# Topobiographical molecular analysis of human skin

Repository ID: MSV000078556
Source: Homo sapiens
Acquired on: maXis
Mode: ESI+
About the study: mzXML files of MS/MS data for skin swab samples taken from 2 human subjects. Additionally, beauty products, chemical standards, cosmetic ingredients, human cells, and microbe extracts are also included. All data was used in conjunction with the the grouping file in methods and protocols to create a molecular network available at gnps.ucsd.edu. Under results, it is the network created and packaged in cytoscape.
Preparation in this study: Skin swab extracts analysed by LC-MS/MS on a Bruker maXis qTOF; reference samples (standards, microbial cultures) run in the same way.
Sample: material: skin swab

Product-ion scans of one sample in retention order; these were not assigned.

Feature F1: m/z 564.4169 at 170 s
547.333 100
337.103 42
365.131 30
251.126 29
133.087 24
548.332 24
177.108 20
309.196 20
338.110 19
441.260 18

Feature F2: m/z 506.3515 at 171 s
453.253 100
147.047 48
191.074 27
454.254 24
235.100 19
279.126 17
411.203 12
145.067 10
103.021 9
236.099 6

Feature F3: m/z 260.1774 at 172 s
125.097 100
160.063 97
227.126 95
162.057 66
189.107 56
161.063 51
113.061 41
119.038 39
145.052 39
151.010 39

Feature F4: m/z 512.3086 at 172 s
181.049 100
343.107 27
325.086 14
337.109 12
239.089 11
428.903 11
469.217 11
153.052 10
129.104 10
175.069 9

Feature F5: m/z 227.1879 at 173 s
151.111 100
109.101 75
209.154 56
191.143 46
123.080 34
127.111 32
149.133 25
110.105 21
133.099 20
173.130 20

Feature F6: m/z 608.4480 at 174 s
591.359 100
267.155 30
592.365 30
133.085 29
606.355 15
543.806 13
543.559 13
605.995 12
177.113 12
593.361 11

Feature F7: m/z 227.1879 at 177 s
209.153 100
151.112 96
149.131 56
135.079 42
210.157 39
127.111 38
109.101 37
191.144 35
125.096 32
189.111 30

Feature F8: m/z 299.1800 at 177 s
135.080 100
129.055 28
111.044 19
165.074 18
107.085 15
147.064 12
108.090 10
136.084 10
105.069 9
130.059 7

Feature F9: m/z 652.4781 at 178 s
635.384 100
337.104 51
636.390 34
133.087 29
285.128 14
637.389 14
177.110 12
221.139 12
309.185 9
393.188 9

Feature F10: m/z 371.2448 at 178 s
191.143 100
133.101 94
137.096 50
209.153 35
135.081 15
369.222 14
121.101 13
192.146 13
210.155 11
149.132 11

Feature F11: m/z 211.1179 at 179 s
209.081 100
177.054 83
149.059 49
191.069 40
202.056 28
145.027 23
119.046 20
107.048 15
192.071 14
133.099 13

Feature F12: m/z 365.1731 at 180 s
236.139 100
148.051 30
235.060 27
185.112 24
121.040 14
140.859 14
182.102 14
331.226 14
333.099 14
357.061 14

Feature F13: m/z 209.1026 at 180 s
177.055 100
191.070 58
149.059 37
145.029 21
121.066 16
181.086 13
147.044 12
178.058 11
131.049 11
163.075 10

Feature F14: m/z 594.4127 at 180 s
541.303 100
265.107 43
147.047 27
145.067 26
542.307 24
191.073 22
235.099 20
167.074 18
205.085 17
103.021 17

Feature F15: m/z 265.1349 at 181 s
205.085 100
173.059 72
190.062 44
115.055 34
217.084 31
206.093 22
203.071 18
145.065 17
147.044 15
249.149 14

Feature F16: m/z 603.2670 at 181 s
600.307 100
601.312 62
197.080 40
601.704 38
205.088 36
337.110 29
600.702 29
401.143 26
366.131 26
519.171 24

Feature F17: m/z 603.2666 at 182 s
415.167 100
263.078 69
245.070 69
209.048 55
365.137 45
416.167 41
227.057 40
210.049 33
263.118 31
321.118 31

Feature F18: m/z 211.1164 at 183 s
149.059 100
167.069 87
105.032 59
177.056 49
149.133 45
125.097 41
133.101 37
137.096 34
209.109 33
209.080 32

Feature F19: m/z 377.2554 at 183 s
189.112 100
171.102 90
172.105 16
125.097 8
190.116 8
97.100 6
375.199 4

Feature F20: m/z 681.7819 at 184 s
365.134 100
337.104 42
143.117 26
366.139 21
526.343 17
338.106 14
390.230 13
186.125 13
204.133 12
307.149 12

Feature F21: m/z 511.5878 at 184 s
143.116 100
129.102 66
204.131 50
186.123 38
171.112 37
303.208 32
201.125 31
267.152 31
159.112 28
211.183 27

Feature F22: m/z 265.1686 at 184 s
173.059 100
209.118 72
205.087 55
190.064 49
249.149 47
206.091 41
203.071 39
207.136 35
217.086 34
147.042 32

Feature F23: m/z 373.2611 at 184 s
211.169 100
193.159 52
135.116 23
109.102 13
175.148 11
137.096 11
119.086 10
149.132 8
185.113 7
212.172 7

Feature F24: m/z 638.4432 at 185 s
585.329 100
586.329 34
147.048 31
235.099 25
323.150 25
191.073 24
103.021 16
181.052 14
145.068 11
129.102 11

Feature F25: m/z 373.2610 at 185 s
211.168 100
193.158 33
135.117 30
175.149 26
109.101 16
119.085 12
151.148 12
221.075 10
133.092 10
149.132 10

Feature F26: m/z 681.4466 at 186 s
365.136 100
337.106 45
366.140 21
338.106 17
367.209 6
367.139 5
670.845 5
339.116 5

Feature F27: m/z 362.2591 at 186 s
163.075 100
177.114 37
105.034 36
199.124 36
221.138 34
133.089 31
155.097 30
343.156 27
164.078 17
345.157 17

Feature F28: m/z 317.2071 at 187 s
149.060 100
105.034 45
107.049 37
150.062 25
281.150 17
187.113 16
188.118 14
161.096 14
106.035 11
182.105 9

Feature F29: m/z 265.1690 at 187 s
249.149 100
209.118 80
231.136 57
247.136 54
263.122 47
105.035 38
218.068 36
229.148 36
167.113 33
119.052 32

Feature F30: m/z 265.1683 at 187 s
155.108 100
263.123 72
206.037 62
181.068 55
205.082 51
208.169 51
227.112 51
249.153 51
119.087 49
237.086 49
